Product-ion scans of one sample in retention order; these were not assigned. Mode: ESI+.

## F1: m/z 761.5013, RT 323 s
135.0902 67
153.1030 51
175.0534 300
213.0720 39
215.0884 40
259.1546 87
383.2111 97
385.2275 999
386.2310 237
387.2345 62
399.2075 345
400.2104 122
415.2203 42
433.2311 68
449.3000 61
451.2436 50
689.4592 62
690.4605 38
707.4681 102
708.4739 67
725.4780 79
726.4835 48

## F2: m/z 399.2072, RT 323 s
109.0710 6
121.0740 5
123.0880 6
131.0593 6
157.0777 6
159.0938 6
336.3156 6
337.1707 6
339.1831 270
340.1869 52
341.1913 13
357.1929 8
397.1879 12
399.2069 999

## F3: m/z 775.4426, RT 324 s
135.0910 19
153.1032 28
175.0534 184
189.0712 16
213.0725 23
213.1446 18
215.0875 22
241.1430 17
253.1062 18
259.1559 57
339.1834 36
397.1922 36
399.2076 999
400.2112 264
401.2148 55
423.2801 16
433.2317 44
449.3007 64
451.2420 36
689.4572 35
707.4694 73
725.4800 44

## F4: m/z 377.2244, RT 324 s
95.0537 359
105.0394 450
107.0548 359
109.0707 474
119.0566 463
121.0722 561
131.0578 533
133.0753 422
145.0755 367
147.0922 596
157.0772 390
159.0931 999
161.1086 381
163.0517 391
171.0950 512
173.1107 503
185.1116 342
197.1134 444
211.1308 439
253.1804 485
271.1918 472
299.1888 444

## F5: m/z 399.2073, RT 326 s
93.0351 5
105.0402 7
109.0710 9
121.0729 9
123.0878 5
131.0566 8
133.0748 10
135.0916 7
145.0780 8
147.0897 5
159.0935 9
173.1096 6
183.0954 13
197.1088 6
253.1119 6
337.1663 24
338.1700 6
339.1833 236
340.1870 41
341.1948 12
397.1934 18
399.2070 999

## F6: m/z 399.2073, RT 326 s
91.0211 7
93.0371 11
95.0531 9
105.0404 11
107.0544 7
145.0771 15
147.0936 9
151.0493 7
157.0770 13
159.0939 8
161.1098 10
175.0545 7
183.0943 9
185.1080 7
197.1148 7
313.1867 7
337.1672 21
339.1840 228
340.1853 40
341.1914 12
397.1898 22
399.2075 999

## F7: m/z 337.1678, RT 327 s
93.0363 248
95.0515 195
105.0391 171
107.0541 196
119.0563 202
121.0742 258
131.0582 264
133.0740 233
135.0577 156
143.0591 239
145.0779 172
157.0789 333
167.0159 256
169.0788 275
170.0835 169
171.0943 238
181.0792 189
182.0865 174
185.1127 173
187.0924 186
197.1126 222
337.1684 999

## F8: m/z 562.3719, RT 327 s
104.0762 602
105.0795 26
132.0752 252
133.0764 36
175.0546 22
183.0839 19
233.1013 40
242.1100 67
251.1137 58
252.1234 21
253.1106 18
260.1216 52
347.1778 30
365.1893 31
391.2148 34
391.7221 18
400.2201 43
400.7198 48
409.2260 60
409.7241 46
410.2302 28
562.3724 999

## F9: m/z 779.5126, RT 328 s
109.0716 94
135.0903 154
153.1036 131
175.0533 999
176.0569 104
213.0728 133
215.0891 97
253.1060 94
259.1549 269
297.1711 85
399.2090 101
401.2159 82
433.2311 193
449.3004 283
450.3049 138
451.2436 169
671.3658 91
689.4561 149
707.4697 281
708.4732 181
725.4772 225
726.4825 133

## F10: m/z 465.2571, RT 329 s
123.0124 19
124.0200 14
137.0318 16
143.0605 14
175.0533 42
188.0976 29
192.0916 52
217.1366 19
245.1352 79
246.1372 15
317.1965 112
318.2042 43
319.2111 18
325.2621 62
365.2012 152
366.2024 46
393.1970 335
394.2005 93
419.2478 94
420.2484 37
463.2542 22
465.2567 999

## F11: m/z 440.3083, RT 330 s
98.9513 76
119.0565 98
133.0729 75
136.0471 94
150.0643 91
175.0513 79
220.1512 156
233.1037 106
266.2694 999
267.2729 152
284.2827 211
321.1704 104
347.1825 87
364.2486 70
374.2958 863
375.2990 198
376.3027 67
381.1953 260
382.1965 82
383.2107 106
399.2110 136
438.2951 400

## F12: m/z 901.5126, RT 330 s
525.2813 62
526.2825 15
527.2950 8
543.2863 5
585.3026 177
586.3079 62
587.3069 12
833.5174 6
841.4931 51
842.4932 26
843.4904 7
844.5012 5
883.4954 13
884.5072 6
899.5267 14
901.5121 999

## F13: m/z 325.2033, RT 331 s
107.0546 78
119.0578 62
123.0127 31
123.0891 86
131.0632 34
133.0772 48
143.0595 43
145.0759 68
149.1077 36
155.0642 40
157.0791 77
159.0951 32
169.0766 36
171.0952 38
173.1082 51
175.1292 36
187.1254 32
199.1321 58
222.8851 35
267.1986 44
323.1896 74
325.2035 999

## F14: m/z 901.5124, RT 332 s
104.0764 13
339.1894 7
399.2161 8
482.3518 12
504.3382 10
509.2846 8
510.2903 9
525.2803 68
526.2900 19
527.2983 15
528.3054 9
543.2813 7
585.3028 225
586.3051 78
587.3102 20
823.4846 8
841.4929 65
842.4924 35
843.4921 10
883.5054 14
899.5282 36
901.5131 999

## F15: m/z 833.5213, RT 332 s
104.0764 25
121.0733 36
147.0932 33
149.1072 29
159.0927 24
175.1255 30
201.1454 33
259.1583 26
371.2115 47
445.2610 62
471.2449 24
482.3544 44
483.3578 30
485.2840 314
486.2894 195
487.2983 56
501.2791 32
504.3419 36
509.2830 44
830.4927 51
831.5060 391
833.5187 999

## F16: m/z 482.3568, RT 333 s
86.0628 144
98.9526 15
104.0762 999
105.0796 67
124.9720 260
166.0397 51
184.0524 842
185.0556 48
464.3466 12
482.3565 556

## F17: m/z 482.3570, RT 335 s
86.0627 129
98.9523 16
104.0761 999
105.0793 62
124.9721 257
166.0397 42
181.0057 11
184.0524 887
185.0549 56
322.1953 25
330.1931 11
331.1998 11
341.1706 15
359.1802 18
464.3459 15
482.3570 531

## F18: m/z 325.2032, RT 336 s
91.0195 34
95.0542 34
119.0556 73
121.0713 70
131.0584 59
133.0740 56
141.0435 43
143.0620 51
145.0754 71
147.0922 62
159.0918 49
171.0951 37
173.1083 49
181.0818 45
185.1104 34
205.0241 39
213.1455 44
261.0921 35
269.2085 37
282.2978 37
323.1903 64
325.2034 999

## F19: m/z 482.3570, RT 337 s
86.0621 119
104.0760 999
105.0799 51
124.9721 295
166.0403 37
181.0049 13
184.0528 836
185.0555 56
189.0840 18
249.0286 19
267.0402 18
285.0533 12
331.1980 13
341.1724 16
359.1799 29
360.1896 16
366.2308 27
419.1698 13
420.3014 18
424.2792 25
480.2635 16
482.3573 479

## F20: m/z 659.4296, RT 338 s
325.2045 33
339.1838 197
340.1867 89
341.1993 999
342.2025 219
343.2103 39
357.1935 31
359.2114 20
612.4086 18
638.3885 19
655.3962 11
656.4018 311
657.4055 107
659.4222 12

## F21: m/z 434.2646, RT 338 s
124.0082 10
125.0170 12
130.0026 46
144.0551 12
152.0450 41
153.0470 8
161.0718 18
164.0462 9
166.0610 168
167.0643 11
179.1192 8
234.1302 194
235.1356 52
302.1972 68
303.2018 21
354.2683 20
370.2633 418
371.2657 109
372.2754 13
419.2414 30
432.2321 9
434.2645 999

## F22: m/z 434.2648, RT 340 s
121.0717 33
125.0692 48
130.0026 57
135.0903 59
149.0697 33
166.0617 123
173.1129 34
175.0553 29
234.1301 259
235.1369 30
242.1075 29
302.2001 47
331.1881 70
349.1939 36
354.2679 43
359.1803 57
370.2638 402
371.2665 59
375.1824 28
431.2661 52
432.2224 554
434.2641 999

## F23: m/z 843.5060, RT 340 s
339.1823 9
467.2732 7
509.2879 6
510.2922 5
525.2803 12
526.2869 5
527.2973 138
528.2998 65
529.3044 11
783.4852 18
784.4874 10
799.5115 6
825.4973 12
826.4982 9
829.4866 6
841.4894 44
843.5065 999

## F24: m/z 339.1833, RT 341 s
91.0219 15
95.0529 16
105.0379 17
119.0574 22
133.0384 17
135.0876 24
147.0578 19
152.0346 13
155.0625 16
165.0696 13
167.0633 15
182.0885 22
183.0952 14
197.1127 14
225.1104 117
226.1136 24
229.0225 14
240.2525 15
253.1811 23
281.1762 28
285.1324 27
339.1833 999

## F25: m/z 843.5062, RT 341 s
339.1835 10
467.2745 13
509.2856 7
527.2957 179
528.2993 58
529.3027 14
783.4863 15
784.4887 7
799.5164 7
825.4984 8
841.4923 26
843.5066 999

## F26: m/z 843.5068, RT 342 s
339.1836 13
467.2724 18
527.2966 196
528.2996 66
529.3032 14
783.4832 12
784.4875 7
799.5142 6
825.4959 5
841.4867 8
843.5062 999

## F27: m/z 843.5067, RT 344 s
339.1837 15
467.2728 22
468.2754 5
527.2961 208
528.2998 63
529.3024 13
783.4841 13
784.4895 8
799.5172 5
825.4947 6
841.4885 8
843.5063 999

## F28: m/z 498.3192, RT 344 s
124.0089 16
125.0167 14
152.0443 76
166.0610 25
236.1472 19
277.2008 35
334.2732 21
358.2991 47
363.2777 48
374.2951 408
375.2984 110
376.3073 22
418.3239 67
423.2726 22
434.3185 573
435.3228 165
436.3222 30
438.2961 839
439.2989 252
440.2970 79
483.2953 26
498.3193 999

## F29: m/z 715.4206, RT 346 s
253.1806 10
299.1878 21
321.1712 21
339.1851 33
341.1976 15
355.1821 22
355.2140 22
357.1950 920
358.1982 200
359.2034 34
359.2456 16
375.2044 12
381.1963 82
382.2026 18
383.2111 21
399.2079 193
400.2110 53
655.3992 40
656.4106 15
671.3654 13
713.4061 23
715.4202 999

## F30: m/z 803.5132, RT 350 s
107.0553 100
133.0741 98
135.0906 255
147.0923 126
161.1094 110
175.0536 699
175.1264 92
201.1441 90
215.1616 96
217.1768 207
259.1552 331
415.2227 98
431.2888 113
433.2325 268
451.2429 190
486.2933 162
689.4583 118
707.4697 232
708.4713 131
800.4856 239
801.4943 999
803.5056 244

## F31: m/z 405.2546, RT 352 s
84.9945 14
107.0548 8
135.0905 6
145.0773 6
147.0936 6
175.0539 7
283.2523 6
285.2059 47
286.2109 5
345.2297 532
346.2355 98
347.2318 11
387.2444 6
403.2642 6
405.2545 999

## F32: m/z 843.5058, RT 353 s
339.1829 16
467.2725 21
468.2778 7
527.2960 277
528.2997 90
529.3033 18
783.4842 11
784.4895 5
825.4963 9
826.4966 5
841.4910 11
843.5060 999

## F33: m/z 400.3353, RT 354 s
81.0371 14
84.9946 987
85.9992 28
95.0517 30
107.0556 18
109.0710 27
123.0886 26
129.0520 26
144.0762 172
145.0749 14
159.0532 12
159.0936 16
162.0903 18
175.0532 23
213.0734 13
239.2225 90
257.2312 32
341.1956 25
341.2583 188
342.2605 37
398.2643 68
400.3350 999

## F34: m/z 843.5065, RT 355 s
339.1833 16
467.2740 21
468.2773 6
510.2924 5
527.2966 270
528.2999 86
529.3025 16
783.4860 11
784.4863 6
825.4971 10
826.4990 6
841.4898 6
843.5067 999

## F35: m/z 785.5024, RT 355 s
135.0907 403
147.0918 245
151.0505 220
175.0536 335
177.0690 297
189.0706 218
189.1425 197
215.0881 233
259.1549 199
405.2721 314
415.2208 543
433.2321 999
434.2338 360
451.2433 642
452.2483 224
671.4432 266
689.4588 517
690.4625 298
707.4700 533
708.4715 332
783.4822 572
785.4964 254

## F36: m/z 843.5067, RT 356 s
339.1842 17
467.2740 22
468.2760 7
510.2910 7
527.2965 300
528.3001 95
529.3030 19
783.4851 12
784.4857 6
825.4969 14
826.4993 8
843.5070 999

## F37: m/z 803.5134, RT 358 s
107.0550 108
109.0708 110
133.0747 108
135.0904 295
147.0920 146
161.1090 127
175.0536 999
175.1265 111
176.0568 112
189.0706 114
213.0726 128
217.1769 164
259.1544 423
431.2893 168
433.2316 220
449.3003 151
451.2438 186
689.4581 192
690.4625 120
707.4685 323
708.4726 189
801.4965 117

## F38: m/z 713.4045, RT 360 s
337.1674 22
339.1836 90
340.1870 21
397.1917 999
398.1952 250
399.2004 39
713.4046 715

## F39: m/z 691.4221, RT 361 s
109.0710 214
121.0734 332
133.0747 243
135.0900 322
149.0701 337
327.2179 215
374.1965 208
383.2155 215
384.2133 221
385.2280 241
549.3697 272
567.3784 558
568.3854 220
585.3926 200
595.3817 453
613.3888 999
614.3949 410
673.4086 402
674.4112 280
688.4260 736
689.4095 605
691.4175 382

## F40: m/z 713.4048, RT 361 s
121.0726 13
151.0869 15
184.0502 16
325.2642 15
337.1701 48
338.1776 20
339.1836 97
340.1892 30
353.1942 12
355.1815 12
355.2166 43
369.1926 12
381.1974 25
383.2124 32
397.1927 999
398.1968 249
399.2033 46
413.2201 12
655.3976 27
656.4062 20
711.3868 24
713.4041 709

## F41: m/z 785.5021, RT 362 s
107.0550 97
121.0730 85
133.0743 87
135.0907 237
147.0922 97
175.0532 234
175.1263 98
189.1431 70
217.1757 71
239.0905 75
259.1549 131
431.2897 102
467.2728 277
468.2754 114
485.2798 139
503.2763 293
504.2791 102
689.4607 142
707.4703 272
708.4728 151
783.4838 999
785.4963 266

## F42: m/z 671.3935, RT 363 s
205.0637 10
283.1173 13
299.1865 7
339.1833 270
340.1867 68
341.1940 14
353.1644 154
354.1661 27
355.1796 584
356.1817 136
357.1891 30
369.1958 11
373.1908 8
519.1636 11
520.1688 10
627.3959 11
628.4018 8
653.3771 13
654.3850 9
655.3999 10
669.3782 223
671.3931 999

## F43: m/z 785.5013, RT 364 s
107.0547 54
109.0708 50
133.0741 50
135.0904 147
147.0915 74
161.1092 57
175.0535 179
175.1256 53
203.1604 54
259.1540 76
339.1837 63
431.2892 64
467.2733 686
468.2766 235
469.2786 53
485.2772 82
503.2753 155
689.4586 91
707.4700 169
708.4710 107
783.4841 999
785.4927 221

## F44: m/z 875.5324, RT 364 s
175.0527 17
259.1510 10
363.1558 8
365.1919 19
371.2100 71
372.2174 9
467.2790 10
499.2122 15
527.2950 259
528.2996 114
529.3058 32
543.2922 70
544.2960 47
545.3077 10
799.4667 8
813.4667 13
815.4963 15
831.4674 16
855.4824 8
872.5076 15
873.5151 199
875.5329 999

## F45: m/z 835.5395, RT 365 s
107.0548 160
109.0721 188
121.0720 160
135.0901 399
153.1051 168
175.0538 999
177.0684 182
217.1763 331
259.1559 465
415.2196 202
430.2328 173
431.2881 225
433.2307 401
449.3004 172
465.2599 220
525.2829 159
528.3016 362
689.4584 152
707.4699 247
781.4365 174
832.5262 360
833.5065 285

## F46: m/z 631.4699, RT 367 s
133.0738 16
147.0914 20
159.0930 23
183.0958 26
201.1080 30
211.1290 21
215.1245 17
227.1258 16
253.1798 27
263.1645 19
271.1920 29
281.1771 53
299.1887 139
300.1930 24
317.2001 22
325.2039 53
327.2191 999
328.2225 228
329.2269 26
345.2298 27
597.3943 18
615.4042 18

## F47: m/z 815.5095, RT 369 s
175.0542 6
353.1985 20
416.2334 16
416.7314 6
485.2841 185
486.2882 64
487.2904 11
813.4897 12
815.5103 999

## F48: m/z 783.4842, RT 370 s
319.2138 6
339.1827 28
340.1867 6
465.2570 22
466.2620 8
467.2732 265
468.2768 82
469.2801 14
765.4741 5
781.4678 20
783.4843 999

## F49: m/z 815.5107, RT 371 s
175.0543 20
353.2009 45
354.2039 9
416.2316 12
416.7349 12
467.2777 6
485.2848 282
486.2873 85
487.2923 16
813.4968 15
815.5108 999

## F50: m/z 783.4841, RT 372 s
175.0534 5
319.2133 10
339.1840 37
340.1865 5
353.1992 6
434.3347 28
435.3378 6
465.2580 23
466.2606 6
467.2732 313
468.2765 98
469.2813 18
713.4025 7
765.4716 6
781.4684 42
783.4841 999

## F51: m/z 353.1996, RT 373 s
105.0390 9
119.0566 9
131.0589 11
133.0744 12
135.0901 6
145.0780 7
147.0912 7
155.0616 7
159.0944 10
169.0759 7
175.1279 7
179.1210 8
180.1245 11
181.1298 8
185.0708 10
187.0636 6
194.0755 20
203.0823 22
249.1716 8
337.1395 10
338.1393 8
353.1996 999

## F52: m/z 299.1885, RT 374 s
105.0389 672
107.0554 486
119.0572 737
131.0584 488
133.0746 709
143.0607 539
145.0761 741
155.0607 611
157.0778 801
159.0570 629
159.0933 678
169.0782 651
171.0940 529
173.0739 563
183.0959 999
187.0905 527
197.1120 574
211.1295 445
215.1260 700
227.1270 455
253.1809 538
299.1878 972

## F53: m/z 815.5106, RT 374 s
353.1993 35
354.2036 8
416.2336 17
416.7350 8
467.2733 11
468.2788 10
483.2680 7
485.2845 406
486.2878 127
487.2914 26
783.4867 6
813.4909 16
815.5109 999

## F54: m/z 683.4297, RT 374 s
353.1995 999
354.2029 245
355.2135 104
356.2177 17
367.1794 14

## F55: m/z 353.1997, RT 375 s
91.0220 11
94.0384 9
95.0528 7
105.0396 15
107.0536 13
119.0556 12
121.0756 10
131.0619 9
133.0726 14
145.0756 8
147.0915 7
161.1078 8
171.0958 12
182.0806 8
185.0693 10
194.0744 9
197.1141 11
203.0832 19
249.1686 8
311.1559 7
337.1409 9
353.1995 999

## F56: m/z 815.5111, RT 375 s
353.1999 44
354.2032 10
416.2341 6
467.2732 23
468.2784 17
469.2873 6
485.2839 483
486.2874 157
487.2913 28
783.4855 13
784.4910 6
813.4922 13
815.5108 999

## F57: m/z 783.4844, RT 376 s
319.2125 6
339.1833 37
340.1874 9
365.2010 6
393.1965 9
432.3169 8
465.2573 152
466.2614 48
467.2724 242
468.2771 77
469.2796 15
739.4938 6
765.4734 6
781.4680 323
783.4835 999

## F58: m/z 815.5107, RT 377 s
353.1996 53
354.2015 12
467.2724 10
468.2799 7
485.2840 728
486.2877 216
487.2909 42
813.4934 16
815.5106 999

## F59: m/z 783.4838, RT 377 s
317.2002 7
319.2130 8
339.1839 46
340.1865 9
353.1994 9
365.1998 6
393.1982 14
432.3231 8
453.2883 8
465.2563 151
466.2610 41
466.3292 11
467.2730 319
468.2780 112
469.2823 23
485.2846 8
713.4062 8
714.4066 6
765.4781 13
766.4772 9
781.4691 289
783.4840 999

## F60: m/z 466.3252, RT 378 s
84.0466 22
98.9524 19
154.9862 66
294.3036 999
295.3069 234
296.3107 25
312.3152 236
313.3185 56
392.2855 55
393.2894 14
448.3128 49
449.3164 12
463.2374 37
464.2321 83
466.3249 78

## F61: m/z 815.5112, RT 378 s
353.2000 64
354.2036 13
449.2289 19
467.2734 10
468.2805 10
483.2661 25
484.2726 9
485.2842 794
486.2886 271
487.2913 46
723.4650 10
813.4946 60
815.5109 999

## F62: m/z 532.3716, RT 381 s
86.0625 35
104.0762 219
105.0793 17
146.9571 65
429.2693 23
473.2966 999
474.2998 253
475.3033 39
532.3703 150

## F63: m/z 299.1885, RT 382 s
105.0398 614
107.0562 472
119.0561 513
131.0583 653
133.0750 686
143.0611 407
145.0756 999
155.0625 601
157.0775 713
159.0571 617
159.0933 590
169.0783 739
171.0966 531
173.0743 418
175.0898 441
183.0954 734
197.1124 500
211.1275 504
215.1248 706
227.1238 440
253.1785 494
299.1886 525

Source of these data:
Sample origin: Lobophytum sp.
Acquired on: maXis
Material: soft coral extract
Study: Soft Coral Lobophytum in Sabang Island 2020
Tags: Soft Coral, Diterpene, Cembranoids
Repository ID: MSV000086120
